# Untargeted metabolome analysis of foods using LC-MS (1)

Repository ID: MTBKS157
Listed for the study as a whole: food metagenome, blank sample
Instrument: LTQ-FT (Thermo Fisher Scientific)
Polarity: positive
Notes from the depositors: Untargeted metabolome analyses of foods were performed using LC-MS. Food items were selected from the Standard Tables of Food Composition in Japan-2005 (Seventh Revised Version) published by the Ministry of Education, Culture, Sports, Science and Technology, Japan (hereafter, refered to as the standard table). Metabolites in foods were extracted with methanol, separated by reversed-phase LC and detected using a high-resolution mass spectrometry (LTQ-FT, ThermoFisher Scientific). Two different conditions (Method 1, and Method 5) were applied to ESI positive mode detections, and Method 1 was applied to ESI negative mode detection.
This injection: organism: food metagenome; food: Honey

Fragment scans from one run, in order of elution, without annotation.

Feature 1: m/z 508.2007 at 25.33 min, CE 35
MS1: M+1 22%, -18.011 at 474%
strong (>30%): 165.978 166.901 491.129
medium (5-30%): 325.117 328.312 329.352 347.045 425.266 434.165 437.181 473.303
weak (<5%): 293.164 294.355 454.910

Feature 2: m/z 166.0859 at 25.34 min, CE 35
strong (>30%): 119.951
medium (5-30%): 148.890

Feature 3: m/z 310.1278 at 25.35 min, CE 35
strong (>30%): 292.158
medium (5-30%): 165.973 178.009 264.125 282.098
weak (<5%): 119.954

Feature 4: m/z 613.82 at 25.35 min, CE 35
strong (>30%): 328.341 414.676 416.386 433.113 488.173 493.836 502.323 559.366 560.362 578.376 595.459 596.157 604.875
medium (5-30%): 368.038

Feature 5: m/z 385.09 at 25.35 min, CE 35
strong (>30%): 277.009 295.034 325.020 348.951 367.061
medium (5-30%): 259.112 264.974 307.080 337.058 366.071 376.111
weak (<5%): 300.873 331.074

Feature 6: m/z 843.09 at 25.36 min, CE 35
strong (>30%): 328.156 388.316 664.092 677.224 679.672 716.175 723.416 789.673 816.022 824.120 825.314 830.019
medium (5-30%): 429.244 447.202

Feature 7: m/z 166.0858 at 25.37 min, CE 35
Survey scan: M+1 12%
strong (>30%): 119.927
medium (5-30%): 148.911

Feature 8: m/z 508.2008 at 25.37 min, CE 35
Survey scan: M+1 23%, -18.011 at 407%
strong (>30%): 166.045
medium (5-30%): 328.201 489.184 490.147
weak (<5%): 325.050 424.229

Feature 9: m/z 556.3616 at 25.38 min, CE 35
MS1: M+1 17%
strong (>30%): 538.053
medium (5-30%): 278.996 372.859 390.966 392.259 393.911 406.147 424.134 435.762 498.603 502.311 520.353 546.786
weak (<5%): 472.108

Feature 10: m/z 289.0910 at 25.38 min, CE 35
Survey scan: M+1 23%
strong (>30%): 127.034 253.125 270.978
medium (5-30%): 162.902 168.951 205.234 211.046 223.011 228.935 241.021 243.100 247.019 260.986 280.026

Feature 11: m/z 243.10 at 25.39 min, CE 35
strong (>30%): 225.084

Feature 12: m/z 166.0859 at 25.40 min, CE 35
strong (>30%): 119.958
medium (5-30%): 148.866

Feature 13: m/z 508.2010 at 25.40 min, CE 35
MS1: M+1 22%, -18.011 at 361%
strong (>30%): 166.061
medium (5-30%): 328.233 490.129
weak (<5%): 346.070 424.173

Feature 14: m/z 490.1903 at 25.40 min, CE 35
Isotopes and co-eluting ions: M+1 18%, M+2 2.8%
strong (>30%): 472.238 473.246
medium (5-30%): 310.160 454.222
weak (<5%): 311.249 455.322

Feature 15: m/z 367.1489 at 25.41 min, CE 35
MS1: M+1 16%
strong (>30%): 205.104 349.121
medium (5-30%): 188.112 229.112 247.062 313.245 331.241 350.209
weak (<5%): 300.981 332.300

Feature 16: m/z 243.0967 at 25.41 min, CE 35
strong (>30%): 225.051

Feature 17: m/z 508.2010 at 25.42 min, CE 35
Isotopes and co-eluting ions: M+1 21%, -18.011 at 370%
strong (>30%): 166.022
medium (5-30%): 328.164 424.378 490.260

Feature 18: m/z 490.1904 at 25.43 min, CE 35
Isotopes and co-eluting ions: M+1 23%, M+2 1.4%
strong (>30%): 472.230 473.215
medium (5-30%): 310.166 311.227 455.218
weak (<5%): 454.268

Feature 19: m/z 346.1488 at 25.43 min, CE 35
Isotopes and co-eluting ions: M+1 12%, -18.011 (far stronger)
strong (>30%): 166.058 262.132
medium (5-30%): 263.233 328.265
weak (<5%): 120.039 244.189

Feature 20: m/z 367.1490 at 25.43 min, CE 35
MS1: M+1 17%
strong (>30%): 205.071 247.144
medium (5-30%): 188.059 229.144 276.106 331.158 349.197 350.156
weak (<5%): 230.113 271.169 313.153

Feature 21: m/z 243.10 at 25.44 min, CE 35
strong (>30%): 225.025

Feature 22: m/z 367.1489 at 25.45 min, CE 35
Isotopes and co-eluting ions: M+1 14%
strong (>30%): 204.972 247.139
medium (5-30%): 188.070 229.130 271.104 331.148 349.134 350.192
weak (<5%): 276.095 313.167 332.230

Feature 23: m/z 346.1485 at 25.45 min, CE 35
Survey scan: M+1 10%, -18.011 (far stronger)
strong (>30%): 262.153 263.211
medium (5-30%): 166.112 244.116 328.295

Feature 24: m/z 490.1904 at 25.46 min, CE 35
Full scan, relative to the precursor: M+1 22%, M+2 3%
strong (>30%): 472.194 473.223
medium (5-30%): 310.186 454.289
weak (<5%): 455.280

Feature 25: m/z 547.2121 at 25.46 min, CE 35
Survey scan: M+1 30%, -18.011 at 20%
strong (>30%): 292.100 367.134 382.035 385.093 529.152 535.783
medium (5-30%): 177.022 323.895 349.368 415.286 456.142 456.906 511.180 530.446

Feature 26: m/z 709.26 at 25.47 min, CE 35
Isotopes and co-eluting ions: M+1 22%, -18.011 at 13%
strong (>30%): 367.270
medium (5-30%): 215.031 332.198 382.082 544.130 556.841 655.192 673.219 691.008
weak (<5%): 418.277 546.392 547.074 592.376 691.625

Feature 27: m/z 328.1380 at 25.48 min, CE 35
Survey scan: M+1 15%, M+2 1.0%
strong (>30%): 310.156

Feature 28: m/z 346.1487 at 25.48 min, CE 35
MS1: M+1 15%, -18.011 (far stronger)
strong (>30%): 262.152 263.246
medium (5-30%): 244.183 328.225
weak (<5%): 166.088 327.248

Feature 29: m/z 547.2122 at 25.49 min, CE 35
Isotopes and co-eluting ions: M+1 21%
strong (>30%): 367.195 382.137 385.155 456.928 511.395 528.928
medium (5-30%): 363.936 381.376 426.903 444.896 469.354 523.845 529.531 530.486

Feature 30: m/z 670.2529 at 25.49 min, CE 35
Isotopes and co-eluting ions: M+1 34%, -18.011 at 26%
strong (>30%): 325.086 328.117 507.972 651.859
medium (5-30%): 258.956 288.879 310.161 428.337 468.509 487.165 583.400 616.253 634.578 658.139
